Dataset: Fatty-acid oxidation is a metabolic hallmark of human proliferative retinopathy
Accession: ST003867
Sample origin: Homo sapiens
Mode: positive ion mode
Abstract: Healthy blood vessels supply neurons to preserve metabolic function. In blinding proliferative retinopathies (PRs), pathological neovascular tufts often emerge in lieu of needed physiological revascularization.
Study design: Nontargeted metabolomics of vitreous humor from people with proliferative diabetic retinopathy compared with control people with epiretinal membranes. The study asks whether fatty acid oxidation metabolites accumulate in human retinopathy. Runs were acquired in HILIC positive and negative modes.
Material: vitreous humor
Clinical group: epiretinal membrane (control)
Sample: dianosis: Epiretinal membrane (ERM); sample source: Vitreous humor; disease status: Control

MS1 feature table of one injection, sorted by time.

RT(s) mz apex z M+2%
289 113.964 1.2e6 - -
289 174.953 1.1e6 - -
289 131.930 9.7e5 - -
289 154.990 9.7e5 - -
289 89.507 8.2e5 - -
289 111.020 7.6e5 - -
289 155.974 7.1e5 - -
289 213.983 5.9e5 - -
289 138.995 5.1e5 - -
289 184.986 4.9e5 - -
289 174.969 4.7e5 - -
289 197.001 3.7e5 - -
289 167.974 3.6e5 - -
289 209.001 2.4e5 - -
289 150.020 2.3e5 - -
289 215.995 1.9e5 - -
289 258.006 1.0e5 - -
290 172.133 1.7e5 - -
290 214.097 1.0e5 - -
290 215.139 9.1e4 - -
290 197.129 6.9e4 - -
290 244.079 4.2e5 - -
290 383.116 1.6e5 - -
290 391.102 1.3e5 - -
290 216.094 1.1e5 - -
290 140.068 1.0e5 - -
290 203.047 8.0e4 - -
291 204.056 7.9e5 - -
291 281.030 1.3e5 - -
291 200.044 9.1e4 - -
291 432.033 9.0e4 - -
291 164.057 7.3e4 - -
291 151.061 7.6e5 - -
291 377.069 4.4e5 - -
291 114.066 1.4e5 - -
292 223.081 6.2e5 - -
292 215.089 1.8e5 - -
292 228.069 1.7e5 - -
292 368.082 1.3e5 - -
292 290.009 1.2e5 - -
292 167.070 1.1e5 - -
292 437.193 1.1e5 - -
292 283.104 1.0e5 - -
292 127.075 1.0e5 - -
292 195.993 7.1e4 - -
292 214.085 2.4e5 - -
292 258.119 1.4e5 - -
292 294.003 1.2e5 - -
292 220.045 7.7e4 - -
293 212.074 4.1e5 - -
293 112.039 1.4e5 - -
293 240.108 9.3e4 - -
293 178.991 8.4e4 - -
293 265.023 7.4e4 - -
293 79.021 6.2e5 - -
293 138.043 4.8e5 - -
293 133.086 1.5e5 - -
293 205.057 1.4e5 - -
293 256.175 9.5e4 - -
293 173.081 9.1e4 - -
293 219.027 8.1e4 - -
294 365.106 2.2e5 1 -
294 175.002 8.2e4 - -
294 281.113 7.6e4 - -
294 77.039 1.1e5 - -
294 127.075 8.4e4 - -
294 110.035 7.7e4 - -
294 324.080 7.3e4 - -
294 122.024 7.2e4 - -
294 215.016 7.1e4 - -
294 435.170 6.8e4 - -
295 291.070 1.3e6 1 25
295 269.088 2.9e5 1 -
295 160.031 2.3e5 - -
295 279.048 1.8e5 - -
295 216.096 1.5e5 - -
295 160.097 1.2e5 - -
295 215.087 1.0e5 - -
296 307.026 6.8e4 - -
296 259.104 5.6e5 1 -
296 182.104 1.3e5 - -
297 146.980 8.2e5 - -
297 233.063 3.3e5 1 -
297 127.061 1.8e5 - -
297 84.064 1.2e5 - -
297 307.044 8.3e4 - -
297 286.150 6.9e4 - -
298 123.092 6.9e5 - -
298 199.108 2.6e5 - -
298 120.066 1.0e5 - -
298 214.094 2.2e5 - -
298 281.086 1.9e5 - -
298 142.996 8.3e4 - -
299 214.085 2.3e5 - -
299 175.058 1.3e5 - -
299 426.324 7.4e4 - -
300 449.149 3.1e5 1 -
300 466.176 1.4e5 1 -
300 185.092 1.3e5 - -
301 77.039 9.2e4 - -
301 173.081 8.7e4 - -
302 129.066 8.0e4 - -
302 77.039 8.4e4 - -
303 173.081 9.9e4 - -
303 110.522 7.7e4 - -
304 268.104 4.6e5 1 -
304 326.709 7.1e4 - -
305 214.084 2.2e5 - -
305 149.023 7.2e5 - -
305 177.066 1.9e5 - -
305 173.081 9.4e4 - -
305 127.075 6.9e4 - -
306 175.048 9.5e5 1 -
306 227.150 9.7e4 - -
306 189.073 7.6e4 - -
307 159.030 3.6e5 - -
308 98.060 8.5e4 - -
308 320.097 8.0e4 - -
308 451.165 3.8e5 1 8
308 257.074 3.7e5 1 -
308 77.039 9.7e4 - -
308 496.222 7.6e4 - -
309 137.046 3.9e5 - -
309 162.076 2.4e5 - -
309 166.072 2.1e5 - -
309 298.115 2.0e5 1 -
309 147.076 9.5e4 - -
309 377.069 8.7e4 - -
309 364.121 8.3e4 - -
310 233.063 3.1e5 1 -
310 109.032 2.3e5 - -
310 125.071 9.1e4 - -
311 77.039 8.7e4 - -
311 433.332 7.7e4 2 -
312 184.986 3.4e5 - -
312 227.175 2.8e5 1 -
312 139.988 1.8e5 - -
312 111.020 1.6e5 - -
312 186.981 1.2e5 - -
312 99.014 8.1e4 - -
312 140.996 7.5e4 - -
312 116.071 1.1e6 1 -
313 141.102 9.5e4 - -
313 483.377 8.3e4 2 -
313 214.085 1.9e5 - -
314 77.039 7.4e4 - -
315 419.316 6.9e4 - -
315 217.107 6.4e5 - -
315 284.179 1.3e5 - -
316 271.092 8.6e4 - -
316 300.202 7.2e5 1 -
317 283.175 1.2e6 - -
317 138.995 6.1e5 - -
317 257.113 3.6e5 1 -
317 154.990 3.5e5 - -
317 128.071 2.6e5 - -
317 190.050 1.5e5 - -
317 145.097 1.4e5 - -
317 110.521 8.4e4 - -
318 172.956 1.0e6 - -
318 451.165 6.6e5 1 3
318 113.964 4.6e5 - -
318 159.969 3.6e5 - -
318 111.020 2.6e5 - -
318 180.990 2.6e5 - -
318 174.953 2.6e5 - -
318 131.930 2.3e5 - -
318 89.507 2.2e5 - -
318 139.963 2.1e5 - -
318 97.969 1.9e5 - -
318 139.988 1.9e5 - -
318 224.012 1.6e5 - -
318 137.046 1.6e5 - -
318 109.022 1.5e5 - -
318 213.983 1.5e5 - -
318 181.988 1.4e5 - -
318 140.996 1.2e5 - -
318 186.981 1.2e5 - -
318 183.986 1.0e5 - -
318 287.889 9.4e4 - -
318 97.514 9.1e4 - -
318 99.512 8.6e4 - -
318 140.962 8.3e4 - -
318 174.957 8.1e4 - -
318 496.223 7.6e4 - -
318 166.072 7.0e5 1 -
319 214.084 1.9e5 - -
319 188.054 1.3e5 - -
319 237.054 1.8e5 - -
320 157.072 9.9e4 - -
321 221.064 1.8e5 - -
321 181.072 4.6e5 1 -
321 199.083 3.1e5 1 -
321 136.112 6.9e4 - -
322 243.046 9.7e4 - -
322 245.074 8.1e4 - -
322 100.112 4.1e5 1 -
322 165.114 2.7e5 - -
322 214.085 1.7e5 - -
322 214.085 1.7e5 - -
